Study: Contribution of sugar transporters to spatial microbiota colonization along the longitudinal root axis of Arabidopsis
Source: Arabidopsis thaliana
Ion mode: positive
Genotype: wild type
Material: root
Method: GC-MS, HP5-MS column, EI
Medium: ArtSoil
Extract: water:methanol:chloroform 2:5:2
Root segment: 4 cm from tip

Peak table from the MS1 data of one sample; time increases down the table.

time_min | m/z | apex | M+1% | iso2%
7.80 | 61.012 | 1.1e4 | - | -
7.80 | 88.020 | 1.0e4 | - | -
7.80 | 126.017 | 8.3e3 | - | -
7.80 | 131.073 | 8.1e3 | - | -
7.80 | 64.012 | 7.9e3 | - | -
7.80 | 198.029 | 6.9e3 | - | -
7.80 | 200.072 | 6.7e3 | - | -
7.80 | 109.016 | 6.1e3 | - | -
7.80 | 227.059 | 6.0e3 | - | -
7.80 | 71.031 | 3.9e3 | - | -
7.80 | 130.069 | 2.9e4 | - | -
7.80 | 72.039 | 2.4e4 | - | -
7.80 | 91.036 | 1.8e4 | - | -
7.80 | 107.018 | 1.5e4 | - | -
7.80 | 143.015 | 1.0e4 | 12 | -
7.80 | 80.998 | 6.7e3 | - | -
7.80 | 232.043 | 6.3e3 | 16 | -
7.80 | 100.023 | 5.8e3 | - | -
7.80 | 120.032 | 4.8e3 | - | -
7.80 | 88.055 | 3.9e3 | - | -
7.80 | 158.064 | 3.5e3 | - | -
7.83 | 117.036 | 3.9e3 | - | -
7.84 | 369.123 | 1.8e4 | 36 | 27
7.84 | 265.021 | 6.7e3 | 27 | 26
7.84 | 207.034 | 5.6e3 | - | -
7.84 | 248.990 | 4.9e3 | 27 | -
7.86 | 156.083 | 3.0e3 | - | -
7.87 | 133.043 | 3.1e3 | - | -
7.87 | 218.112 | 2.7e4 | 23 | -
7.87 | 100.058 | 8.1e3 | - | -
7.87 | 72.081 | 5.7e3 | - | -
7.90 | 169.032 | 5.9e3 | - | -
7.95 | 169.033 | 4.5e3 | - | -
7.96 | 227.117 | 3.0e3 | - | -
7.99 | 147.175 | 4.5e3 | - | -
7.99 | 159.120 | 3.8e3 | 12 | -
8.04 | 265.022 | 3.0e4 | 27 | 23
8.04 | 207.034 | 2.1e4 | - | -
8.04 | 248.990 | 2.0e4 | - | -
8.04 | 191.004 | 7.4e3 | - | -
8.04 | 250.996 | 5.2e3 | - | -
8.04 | 249.990 | 5.0e3 | - | -
8.04 | 150.055 | 4.8e3 | - | -
8.04 | 208.034 | 4.3e3 | - | -
8.04 | 205.022 | 3.6e3 | 18 | -
8.04 | 285.050 | 3.4e3 | - | -
8.04 | 131.037 | 1.3e4 | - | -
8.04 | 74.047 | 1.3e4 | - | -
8.05 | 132.036 | 4.6e3 | - | -
8.05 | 171.078 | 2.0e4 | 18 | -
8.05 | 173.062 | 6.3e3 | - | -
8.05 | 146.083 | 6.3e3 | - | -
8.05 | 99.038 | 6.1e3 | - | -
8.05 | 100.022 | 3.1e3 | - | -
8.05 | 78.029 | 9.5e3 | - | -
8.05 | 66.022 | 6.3e3 | - | -
8.06 | 174.114 | 2.2e4 | 20 | 9
8.06 | 86.043 | 4.7e3 | - | -
8.07 | 186.005 | 4.8e3 | 14 | -
8.07 | 155.044 | 4.3e3 | - | -
8.07 | 158.011 | 4.2e3 | 13 | 10
8.07 | 110.022 | 5.2e3 | - | -
8.07 | 186.007 | 5.1e3 | - | -
8.12 | 100.023 | 3.2e3 | - | -
8.14 | 248.078 | 3.6e3 | - | -
8.14 | 106.066 | 9.5e3 | - | -
8.15 | 180.085 | 1.2e4 | 17 | 5
8.15 | 101.043 | 5.6e3 | - | -
8.15 | 117.073 | 1.5e4 | - | -
8.15 | 131.088 | 9.5e3 | 14 | -
8.15 | 116.066 | 6.0e3 | - | -
8.16 | 100.076 | 4.3e3 | - | -
8.16 | 89.042 | 3.9e3 | - | -
8.17 | 130.069 | 4.5e3 | - | -
8.19 | 194.077 | 4.1e3 | - | -
8.20 | 110.022 | 1.6e4 | 5 | -
8.20 | 336.047 | 9.2e3 | 18 | 10
8.21 | 241.050 | 4.2e3 | - | -
8.29 | 190.172 | 6.0e3 | - | -
8.29 | 91.055 | 3.2e3 | - | -
8.32 | 132.085 | 2.8e4 | 12 | -
8.32 | 144.049 | 6.1e3 | - | -
8.32 | 74.048 | 5.9e3 | - | -
8.32 | 71.086 | 4.8e3 | 8 | -
8.32 | 85.101 | 4.8e3 | 12 | -
8.33 | 117.039 | 1.9e4 | - | -
8.33 | 201.132 | 1.9e4 | 15 | -
8.33 | 131.046 | 6.7e3 | - | -
8.33 | 129.038 | 6.6e3 | - | -
8.34 | 130.070 | 4.0e3 | - | -
8.36 | 228.068 | 5.9e3 | - | -
8.36 | 184.041 | 3.7e3 | - | -
8.36 | 110.022 | 3.3e3 | 6 | -
8.37 | 131.088 | 6.9e3 | - | -
8.39 | 103.021 | 3.5e3 | - | -
8.42 | 143.089 | 3.1e3 | - | -
8.42 | 131.036 | 5.1e3 | - | -
8.44 | 110.022 | 3.0e3 | - | -
8.44 | 86.043 | 2.9e4 | 9 | 5
8.44 | 100.058 | 2.7e4 | - | -
